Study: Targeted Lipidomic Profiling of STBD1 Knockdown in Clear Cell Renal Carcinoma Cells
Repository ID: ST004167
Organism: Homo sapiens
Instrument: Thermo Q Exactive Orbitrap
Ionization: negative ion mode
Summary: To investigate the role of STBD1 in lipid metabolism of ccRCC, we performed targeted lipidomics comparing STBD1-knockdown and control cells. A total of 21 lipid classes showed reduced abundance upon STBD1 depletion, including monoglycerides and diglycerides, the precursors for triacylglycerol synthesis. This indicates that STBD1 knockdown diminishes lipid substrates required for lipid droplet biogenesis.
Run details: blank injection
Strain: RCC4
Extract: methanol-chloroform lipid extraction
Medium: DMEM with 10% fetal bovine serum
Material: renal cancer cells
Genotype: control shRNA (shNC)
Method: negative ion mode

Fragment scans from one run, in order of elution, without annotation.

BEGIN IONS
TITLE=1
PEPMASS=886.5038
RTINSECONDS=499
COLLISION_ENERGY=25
75.0073 81
96.9582 86
112.9844 999
152.9949 216
196.8191 76
223.0009 172
241.0117 638
283.2640 298
284.2675 251
303.2333 492
304.2357 395
419.2567 197
420.2599 117
576.4348 133
581.3123 134
582.3127 187
644.6130 65
724.4491 71
858.8919 69
END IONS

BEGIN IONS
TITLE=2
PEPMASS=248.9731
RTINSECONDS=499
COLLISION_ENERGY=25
112.9844 11
248.9731 999
END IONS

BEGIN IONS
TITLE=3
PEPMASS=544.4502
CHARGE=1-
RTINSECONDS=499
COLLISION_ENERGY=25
93.0592 605
97.4788 999
103.5887 689
110.7707 689
157.6630 483
421.2313 599
540.1801 623
END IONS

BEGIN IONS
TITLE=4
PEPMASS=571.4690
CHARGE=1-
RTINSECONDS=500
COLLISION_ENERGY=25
119.8660 825
132.9833 799
171.9859 911
359.2711 957
498.7251 999
528.5830 905
END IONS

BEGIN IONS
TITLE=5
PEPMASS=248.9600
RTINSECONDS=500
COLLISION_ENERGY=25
112.9843 999
END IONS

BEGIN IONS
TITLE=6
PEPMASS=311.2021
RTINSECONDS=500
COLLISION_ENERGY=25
125.0069 55
126.0499 62
149.0965 162
174.9553 599
179.0371 63
311.1994 999
END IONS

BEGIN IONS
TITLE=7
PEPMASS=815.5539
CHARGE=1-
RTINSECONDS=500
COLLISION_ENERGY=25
109.0262 91
112.9843 999
255.2342 101
277.2413 89
412.7225 105
441.3693 96
687.5416 190
END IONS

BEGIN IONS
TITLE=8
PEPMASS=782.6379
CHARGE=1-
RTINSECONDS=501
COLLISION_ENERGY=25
78.9576 43
168.0423 176
722.6166 999
END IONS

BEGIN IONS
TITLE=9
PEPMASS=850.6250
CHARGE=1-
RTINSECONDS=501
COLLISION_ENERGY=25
112.9844 999
152.9955 31
255.2329 73
327.2324 34
722.6174 125
782.4975 137
790.5367 34
END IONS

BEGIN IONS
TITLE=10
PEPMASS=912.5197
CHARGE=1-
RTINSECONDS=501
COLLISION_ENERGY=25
112.9843 999
174.9555 90
180.9726 66
241.0113 36
END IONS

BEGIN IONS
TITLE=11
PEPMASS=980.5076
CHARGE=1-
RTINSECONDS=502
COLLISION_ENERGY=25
112.9843 999
151.1146 31
174.9554 109
180.9722 84
248.9605 74
342.7315 33
536.6214 31
608.5694 33
END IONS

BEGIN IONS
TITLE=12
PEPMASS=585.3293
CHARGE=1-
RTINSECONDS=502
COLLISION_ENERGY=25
121.0641 170
141.9776 137
159.0839 999
175.0051 141
410.0639 180
END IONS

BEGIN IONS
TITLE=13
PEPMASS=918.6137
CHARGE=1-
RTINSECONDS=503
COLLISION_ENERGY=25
112.9844 999
180.9728 59
214.9454 56
287.2077 43
359.7881 44
448.0897 49
541.7077 60
722.6132 123
781.5131 61
782.4946 207
850.4814 116
879.1526 57
END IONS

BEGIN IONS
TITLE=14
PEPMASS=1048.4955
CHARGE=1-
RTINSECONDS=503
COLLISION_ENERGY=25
112.9843 999
174.9555 149
180.9724 120
216.2045 49
248.9606 150
352.8531 53
387.7090 61
767.1214 65
END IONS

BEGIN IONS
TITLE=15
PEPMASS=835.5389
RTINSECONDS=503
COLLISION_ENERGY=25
78.9574 146
102.9556 999
147.0784 118
152.9948 201
189.9584 169
255.2332 218
281.2495 192
283.2339 132
283.2640 470
284.2697 239
284.8595 135
419.2572 283
506.8597 169
553.3514 155
748.5120 201
835.5360 782
END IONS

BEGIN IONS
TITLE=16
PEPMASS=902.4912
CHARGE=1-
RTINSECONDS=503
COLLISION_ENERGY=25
102.9555 999
112.9843 100
201.9068 87
206.1803 81
313.8583 86
631.5148 94
871.5710 99
END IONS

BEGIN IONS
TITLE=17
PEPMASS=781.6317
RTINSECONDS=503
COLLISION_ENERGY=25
87.0952 90
168.0428 158
200.9820 97
316.8144 99
427.2270 104
435.1007 93
548.6904 110
721.6079 999
END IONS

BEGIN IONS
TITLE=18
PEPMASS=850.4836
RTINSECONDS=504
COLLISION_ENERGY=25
105.1075 41
112.9844 999
152.9951 44
255.2336 52
327.2319 70
389.1118 39
419.2534 40
448.5340 41
576.3370 62
691.4047 41
722.6176 62
782.4907 191
END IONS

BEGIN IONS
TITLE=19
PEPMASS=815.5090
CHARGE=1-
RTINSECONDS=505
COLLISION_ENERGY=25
112.9843 553
152.9949 97
231.9085 81
255.2327 525
281.2481 999
329.3391 78
553.2612 82
576.3853 225
747.5197 764
END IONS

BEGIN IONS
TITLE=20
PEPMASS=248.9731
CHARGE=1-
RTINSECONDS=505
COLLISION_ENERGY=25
112.9842 13
248.9731 999
END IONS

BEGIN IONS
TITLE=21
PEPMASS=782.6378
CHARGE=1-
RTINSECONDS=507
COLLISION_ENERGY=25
78.9576 46
168.0424 179
722.6166 999
END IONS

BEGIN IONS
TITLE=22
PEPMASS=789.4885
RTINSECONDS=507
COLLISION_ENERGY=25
79.0530 94
89.0227 117
123.8632 109
140.0111 175
160.1252 88
196.0373 134
257.2275 153
258.2316 101
272.9655 100
281.2487 999
282.2523 908
283.2428 369
284.2468 259
301.2173 970
302.2211 825
327.2329 711
328.2363 766
403.3757 111
430.1958 95
436.2829 235
437.2864 192
478.2957 142
479.2960 190
562.0795 101
721.4980 736
END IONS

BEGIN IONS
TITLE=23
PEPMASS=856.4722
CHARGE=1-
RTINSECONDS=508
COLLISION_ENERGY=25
84.0922 85
112.9841 130
113.9241 90
196.0384 82
214.7882 83
272.2094 71
281.2480 410
283.2429 186
301.2173 999
327.2327 494
436.2853 163
720.4984 819
725.4682 81
788.5093 264
END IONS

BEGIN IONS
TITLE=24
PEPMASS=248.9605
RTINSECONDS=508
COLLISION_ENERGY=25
112.9843 999
END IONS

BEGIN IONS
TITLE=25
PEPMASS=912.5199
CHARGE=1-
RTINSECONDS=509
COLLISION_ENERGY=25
112.9844 999
199.8303 37
215.2480 43
448.2253 46
516.1298 49
853.0132 52
END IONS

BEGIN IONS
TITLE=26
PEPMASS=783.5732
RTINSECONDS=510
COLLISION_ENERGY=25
83.0230 105
84.0071 135
89.0225 66
101.0231 66
108.0381 35
168.0425 129
242.0465 33
274.2786 74
438.3566 41
536.5032 109
698.5602 84
722.6179 58
723.6202 999
END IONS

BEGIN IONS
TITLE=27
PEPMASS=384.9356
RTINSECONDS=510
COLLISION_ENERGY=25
87.0321 69
112.9843 999
206.1854 59
365.4529 64
END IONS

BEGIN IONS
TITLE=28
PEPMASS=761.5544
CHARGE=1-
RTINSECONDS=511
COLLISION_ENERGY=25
78.9572 363
152.9951 971
253.2167 246
255.2335 503
283.2637 454
284.2678 288
420.2527 273
518.2863 256
639.3497 255
674.4857 999
701.5536 260
END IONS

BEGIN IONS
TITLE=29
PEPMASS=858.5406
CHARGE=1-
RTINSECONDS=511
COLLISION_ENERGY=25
99.9241 32
100.9323 307
115.9195 999
158.9747 994
END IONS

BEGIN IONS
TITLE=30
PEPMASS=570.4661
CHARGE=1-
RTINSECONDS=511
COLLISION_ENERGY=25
89.9253 999
109.8865 960
447.4816 955
512.1707 993
END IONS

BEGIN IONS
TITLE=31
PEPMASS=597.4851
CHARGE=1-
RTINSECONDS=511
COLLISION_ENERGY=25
230.7634 795
250.7292 846
280.1122 845
296.2623 881
354.8449 999
424.7740 878
501.3938 907
END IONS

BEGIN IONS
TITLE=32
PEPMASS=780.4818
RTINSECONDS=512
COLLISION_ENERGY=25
78.9166 140
80.9154 999
129.9943 35
228.1124 39
576.3326 79
576.4109 69
651.2620 36
718.2330 37
END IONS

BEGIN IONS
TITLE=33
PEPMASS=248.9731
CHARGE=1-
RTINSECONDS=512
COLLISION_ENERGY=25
112.9844 17
248.9732 999
END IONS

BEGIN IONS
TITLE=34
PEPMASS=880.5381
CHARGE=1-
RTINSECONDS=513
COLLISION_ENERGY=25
104.0250 50
112.9844 999
174.9554 151
180.9726 67
281.2487 58
329.2475 47
330.2524 52
453.4197 46
641.3729 50
820.5834 55
END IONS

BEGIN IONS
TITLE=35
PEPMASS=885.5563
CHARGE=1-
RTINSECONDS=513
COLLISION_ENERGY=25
112.9843 999
180.9736 47
689.5580 115
885.5518 65
END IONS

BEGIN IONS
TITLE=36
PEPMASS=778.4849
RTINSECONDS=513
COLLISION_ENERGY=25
78.9166 999
123.8573 67
150.8876 74
227.2025 117
253.2175 460
254.2205 481
255.2295 276
256.2358 222
257.2379 67
718.5296 419
720.4786 87
END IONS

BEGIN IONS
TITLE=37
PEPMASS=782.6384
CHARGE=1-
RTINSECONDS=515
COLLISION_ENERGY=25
78.9569 39
168.0425 185
722.6170 999
END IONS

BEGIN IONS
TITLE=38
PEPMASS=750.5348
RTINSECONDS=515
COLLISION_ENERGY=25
78.9576 37
168.0424 168
227.2013 57
255.2333 52
689.5614 59
690.5647 999
END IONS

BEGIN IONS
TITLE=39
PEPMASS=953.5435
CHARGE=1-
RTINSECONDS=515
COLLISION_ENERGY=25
112.9844 999
180.9719 75
248.9599 79
323.0118 43
576.3138 128
649.0268 32
910.7308 41
END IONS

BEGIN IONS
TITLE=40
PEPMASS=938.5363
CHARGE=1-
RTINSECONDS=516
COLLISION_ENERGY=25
112.9844 999
180.9724 59
END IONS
